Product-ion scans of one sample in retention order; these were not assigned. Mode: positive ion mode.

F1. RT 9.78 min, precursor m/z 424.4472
90.978: 53, 107.087: 7, 115.972: 10, 123.111: 5, 149.131: 6, 165.086: 7, 184.886: 6, 186.221: 4, 186.994: 5, 190.915: 5, 200.189: 5, 206.086: 9, 214.252: 9, 218.914: 5, 221.052: 7, 222.116: 7, 232.100: 8, 258.887: 11, 263.119: 4, 266.937: 4, 301.288: 9, 304.954: 6, 310.831: 5, 336.063: 7, 341.158: 6, 347.103: 6, 357.980: 5, 377.230: 7, 380.306: 6, 381.385: 8, 382.964: 5, 385.188: 9, 399.957: 6, 408.350: 7, 422.233: 27, 424.448: 100

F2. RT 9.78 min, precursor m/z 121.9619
80.052: 95, 105.041: 100

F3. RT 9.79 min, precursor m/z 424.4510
90.978: 18, 95.093: 6, 117.081: 6, 120.987: 12, 132.989: 5, 136.980: 9, 140.067: 6, 158.967: 6, 172.108: 6, 177.094: 9, 184.891: 8, 190.900: 13, 193.078: 8, 197.080: 12, 200.199: 6, 215.081: 7, 216.886: 6, 218.915: 5, 220.987: 8, 226.945: 21, 258.900: 10, 289.167: 6, 289.953: 6, 354.972: 5, 368.320: 7, 372.994: 6, 422.247: 17, 422.398: 10, 424.450: 100

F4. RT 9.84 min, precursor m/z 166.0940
83.062: 24, 109.079: 8, 120.079: 13, 123.077: 9, 124.087: 100, 166.098: 49

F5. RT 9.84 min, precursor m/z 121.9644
81.047: 8, 82.065: 7, 82.941: 6, 121.965: 100

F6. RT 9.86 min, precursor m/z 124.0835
82.067: 1, 83.061: 2, 84.058: 1, 105.952: 1, 107.059: 1, 115.963: 1, 116.974: 1, 124.086: 100

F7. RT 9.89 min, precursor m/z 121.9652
121.077: 5, 121.966: 100, 122.071: 4, 122.095: 14

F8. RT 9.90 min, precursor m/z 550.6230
86.877: 3, 158.929: 2, 200.950: 1, 209.186: 1, 213.150: 2, 218.914: 2, 226.951: 4, 243.936: 3, 251.012: 1, 283.299: 2, 289.152: 2, 295.102: 2, 298.344: 5, 299.262: 3, 299.358: 2, 300.363: 2, 316.859: 2, 335.190: 1, 351.011: 3, 417.249: 1, 468.911: 1, 468.973: 2, 476.675: 2, 534.528: 2, 547.378: 4, 548.061: 2, 548.523: 2, 548.611: 2, 550.629: 100

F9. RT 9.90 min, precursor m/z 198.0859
122.053: 9, 129.977: 8, 181.040: 10, 198.089: 100

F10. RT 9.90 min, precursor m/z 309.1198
90.978: 29, 140.974: 28, 172.975: 69, 183.796: 31, 195.966: 34, 207.131: 20, 240.973: 24, 243.929: 32, 250.113: 30, 275.275: 30, 307.112: 25, 307.157: 100

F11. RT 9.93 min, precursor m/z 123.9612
82.068: 22, 83.061: 14, 123.963: 100

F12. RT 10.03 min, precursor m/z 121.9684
82.066: 10, 121.966: 100

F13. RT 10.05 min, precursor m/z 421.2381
80.951: 34, 90.977: 31, 146.983: 94, 167.038: 21, 172.171: 36, 216.926: 100, 217.001: 26, 221.061: 29, 255.032: 34, 286.985: 31, 321.136: 51, 350.818: 26, 350.987: 22, 377.009: 26, 403.215: 22, 405.359: 20, 419.271: 59, 419.355: 20

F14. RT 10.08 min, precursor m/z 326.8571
90.977: 100, 91.070: 5, 105.003: 4, 137.059: 3, 158.962: 43, 159.971: 3, 189.011: 5, 190.858: 3, 190.900: 4, 190.972: 3, 202.162: 3, 220.004: 3, 253.910: 6, 256.947: 4, 261.893: 9, 263.881: 4, 286.989: 4, 304.984: 3, 325.191: 5

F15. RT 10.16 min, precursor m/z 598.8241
90.976: 13, 149.133: 4, 158.963: 27, 170.032: 3, 172.105: 4, 173.025: 4, 178.049: 4, 200.950: 6, 226.951: 100, 227.949: 5, 240.978: 4, 282.266: 4, 291.169: 4, 293.056: 3, 294.940: 14, 300.267: 3, 300.290: 6, 326.861: 3, 362.924: 17, 394.983: 4, 396.207: 4, 403.228: 5, 430.897: 6, 430.929: 5, 452.992: 3, 507.899: 4, 513.972: 3, 529.067: 4, 531.002: 4, 533.957: 4, 552.873: 5, 557.044: 4, 561.011: 4, 596.387: 4, 596.601: 20, 596.877: 6

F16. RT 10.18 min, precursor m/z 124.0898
84.045: 1, 100.950: 1, 108.079: 1, 124.087: 100

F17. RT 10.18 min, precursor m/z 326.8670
90.977: 100, 108.986: 3, 132.047: 6, 139.040: 3, 146.909: 4, 158.964: 39, 184.980: 3, 188.914: 3, 189.985: 6, 190.045: 6, 190.902: 13, 190.966: 7, 191.011: 3, 211.883: 5, 230.876: 3, 256.926: 3, 262.888: 4, 263.885: 7, 283.143: 4, 283.318: 4, 286.988: 7, 288.961: 3, 325.134: 4, 325.171: 9, 325.267: 10, 325.335: 3

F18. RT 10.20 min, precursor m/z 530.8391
90.977: 17, 120.985: 3, 148.975: 4, 158.965: 46, 177.043: 5, 183.843: 5, 189.011: 3, 190.930: 6, 191.079: 6, 220.174: 4, 226.823: 3, 226.890: 4, 226.950: 100, 227.955: 9, 229.009: 4, 260.982: 3, 263.156: 4, 294.934: 6, 320.862: 3, 326.872: 3, 326.946: 3, 362.923: 4, 396.242: 3, 403.100: 3, 452.949: 3, 463.094: 3, 465.015: 5, 469.000: 3, 482.879: 3, 485.289: 4, 486.983: 4, 501.968: 4, 514.451: 3, 529.288: 4, 530.840: 3

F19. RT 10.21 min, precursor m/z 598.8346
90.978: 33, 132.964: 5, 158.963: 20, 216.917: 5, 218.924: 6, 226.952: 100, 237.037: 5, 239.022: 6, 248.880: 5, 252.270: 5, 256.959: 8, 268.941: 5, 282.811: 5, 294.136: 4, 294.935: 11, 300.283: 7, 340.358: 6, 362.923: 35, 363.919: 5, 363.959: 5, 366.976: 4, 369.951: 5, 372.909: 5, 395.096: 4, 397.205: 8, 430.911: 7, 464.976: 9, 465.229: 5, 529.036: 4, 531.555: 6, 533.306: 5, 544.682: 5, 573.891: 5, 596.394: 6, 596.500: 4, 596.597: 25

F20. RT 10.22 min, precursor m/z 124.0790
82.066: 62, 83.061: 100, 84.046: 44

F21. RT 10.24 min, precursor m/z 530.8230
90.977: 27, 129.911: 3, 141.053: 2, 158.962: 20, 167.988: 3, 200.940: 2, 226.902: 2, 226.949: 100, 227.954: 6, 229.088: 3, 229.949: 3, 256.918: 3, 256.957: 2, 257.112: 3, 262.924: 2, 296.868: 3, 308.841: 2, 326.977: 2, 329.014: 2, 331.938: 3, 338.142: 2, 358.926: 3, 362.928: 3, 363.696: 2, 383.358: 2, 392.052: 2, 397.021: 2, 462.986: 2, 463.254: 2, 480.481: 2, 492.999: 2, 528.262: 2, 528.360: 2, 528.462: 2, 529.279: 4

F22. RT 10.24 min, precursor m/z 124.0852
92.934: 1, 121.971: 1, 124.087: 100

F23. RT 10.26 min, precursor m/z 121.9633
83.063: 3, 103.957: 4, 121.965: 100

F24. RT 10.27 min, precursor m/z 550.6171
90.974: 12, 107.965: 13, 190.891: 15, 191.919: 16, 226.952: 34, 236.988: 15, 243.939: 12, 254.938: 13, 280.321: 18, 280.887: 17, 296.266: 16, 296.324: 13, 298.072: 14, 298.345: 100, 302.992: 20, 313.178: 15, 345.174: 19, 345.249: 12, 353.117: 24, 375.915: 16, 409.230: 19, 465.003: 17, 466.915: 12, 482.991: 20, 483.301: 13, 485.238: 18, 493.984: 12, 502.982: 20, 548.406: 18, 548.471: 22

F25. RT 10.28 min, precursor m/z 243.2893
76.041: 41, 85.080: 31, 85.102: 100, 90.980: 24, 107.966: 39, 127.980: 22, 146.071: 24, 175.947: 32, 202.143: 51, 220.868: 29, 225.098: 21, 238.891: 39, 240.903: 27

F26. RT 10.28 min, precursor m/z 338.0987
135.008: 30, 158.964: 26, 169.025: 33, 193.191: 29, 204.991: 49, 205.032: 33, 252.229: 29, 270.981: 21, 271.056: 21, 271.111: 24, 296.327: 30, 336.120: 23, 338.103: 100

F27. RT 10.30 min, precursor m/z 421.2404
90.975: 14, 148.937: 6, 158.967: 8, 176.976: 6, 207.104: 6, 210.193: 8, 216.921: 30, 218.915: 7, 221.052: 10, 226.947: 22, 251.062: 6, 253.074: 8, 265.079: 8, 301.097: 6, 315.018: 5, 321.137: 7, 350.995: 6, 355.280: 5, 374.996: 7, 389.267: 7, 418.988: 6, 419.224: 9, 421.236: 100

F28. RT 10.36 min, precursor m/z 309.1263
87.977: 26, 89.927: 21, 195.971: 30, 240.966: 53, 268.292: 30, 270.098: 26, 307.194: 100

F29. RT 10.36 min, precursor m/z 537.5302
86.062: 7, 90.980: 7, 192.883: 10, 197.008: 9, 262.248: 7, 281.299: 17, 282.279: 100, 283.284: 46, 284.286: 12, 299.301: 28, 300.305: 6, 309.282: 9, 370.952: 6, 401.000: 9, 404.911: 8, 478.815: 6, 487.402: 6, 506.454: 8, 519.509: 7, 520.450: 14, 521.261: 7, 521.528: 6, 533.488: 7, 535.238: 8, 535.271: 7, 535.314: 12, 535.355: 6, 537.536: 92

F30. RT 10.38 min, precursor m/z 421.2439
110.097: 44, 115.961: 48, 146.984: 60, 150.101: 50, 221.047: 100, 252.972: 54, 254.982: 40, 281.186: 62, 321.140: 44, 333.199: 33, 380.054: 37, 419.196: 40

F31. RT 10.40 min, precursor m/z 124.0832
83.061: 2, 84.045: 1, 84.056: 1, 105.953: 1, 116.974: 1, 124.087: 100

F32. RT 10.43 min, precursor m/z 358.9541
90.975: 82, 152.972: 67, 158.965: 65, 199.009: 73, 215.021: 39, 215.119: 33, 219.099: 51, 222.977: 100, 226.954: 55, 240.973: 35, 265.081: 71, 266.056: 51, 302.965: 39, 306.712: 41, 310.829: 47, 318.997: 49, 357.181: 41

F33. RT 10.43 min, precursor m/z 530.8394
90.978: 22, 100.112: 4, 106.968: 3, 132.984: 5, 155.120: 3, 158.963: 19, 162.120: 5, 173.964: 3, 186.998: 3, 189.017: 6, 216.921: 3, 226.899: 5, 226.950: 100, 227.954: 9, 244.988: 3, 256.960: 7, 257.965: 4, 261.144: 4, 263.968: 5, 281.023: 4, 294.944: 6, 295.013: 3, 307.203: 5, 343.156: 4, 362.921: 9, 393.048: 5, 394.955: 5, 397.023: 4, 405.294: 6, 416.955: 4, 460.940: 5, 463.261: 3, 465.243: 3, 485.192: 5, 486.961: 3, 504.114: 3

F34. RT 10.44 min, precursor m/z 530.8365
90.977: 12, 135.004: 4, 156.989: 2, 158.959: 8, 198.962: 2, 200.953: 3, 208.879: 2, 226.919: 8, 226.950: 100, 227.948: 3, 228.960: 3, 256.965: 5, 263.016: 3, 277.007: 2, 293.266: 2, 294.938: 3, 296.939: 2, 308.993: 3, 325.089: 2, 325.977: 2, 326.870: 2, 326.946: 3, 327.955: 2, 328.956: 2, 347.147: 2, 362.931: 3, 392.981: 3, 399.020: 2, 415.050: 2, 439.351: 3, 450.998: 2, 465.230: 4, 466.211: 3, 508.339: 2, 512.945: 2, 523.958: 3

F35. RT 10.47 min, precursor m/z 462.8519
90.978: 100, 107.966: 6, 120.995: 13, 123.046: 9, 132.978: 9, 147.896: 9, 158.964: 91, 159.960: 6, 170.078: 11, 176.975: 7, 187.036: 5, 188.956: 10, 195.965: 7, 214.090: 6, 226.951: 90, 228.109: 7, 228.953: 5, 256.950: 12, 258.945: 7, 277.098: 8, 326.874: 7, 328.873: 10, 329.171: 8, 337.132: 6, 355.072: 5, 374.977: 8, 384.997: 7, 397.452: 9, 404.181: 7, 421.009: 6, 423.208: 6, 437.147: 6, 442.008: 7, 459.471: 5, 460.169: 5, 460.316: 13

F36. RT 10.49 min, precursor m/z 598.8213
90.978: 12, 120.987: 4, 158.963: 44, 166.095: 6, 190.015: 6, 199.078: 6, 226.884: 4, 226.948: 100, 256.969: 6, 269.239: 6, 283.281: 6, 294.906: 6, 294.935: 23, 300.283: 5, 325.041: 5, 340.360: 10, 362.874: 6, 362.919: 16, 368.936: 5, 392.878: 4, 394.956: 8, 407.143: 4, 430.067: 4, 430.909: 18, 436.185: 5, 463.847: 4, 464.865: 8, 504.941: 7, 529.029: 4, 552.980: 5, 557.265: 5, 595.280: 6, 596.516: 6, 596.601: 17, 596.885: 6, 597.217: 7

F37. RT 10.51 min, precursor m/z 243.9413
85.104: 13, 90.978: 9, 106.951: 6, 107.967: 28, 124.089: 7, 161.011: 8, 162.075: 8, 164.095: 9, 185.081: 7, 187.095: 13, 200.127: 6, 201.135: 9, 202.107: 7, 203.058: 6, 242.231: 5, 242.283: 100

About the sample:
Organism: Homo sapiens
Mass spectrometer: impact
Sample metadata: extract: ethanol-water (9:1); clinical group: healthy; method: C18 reverse phase, ESI positive, Maxis Impact HD; material: feces; time: day 2
Dataset: Malawi Legume Study
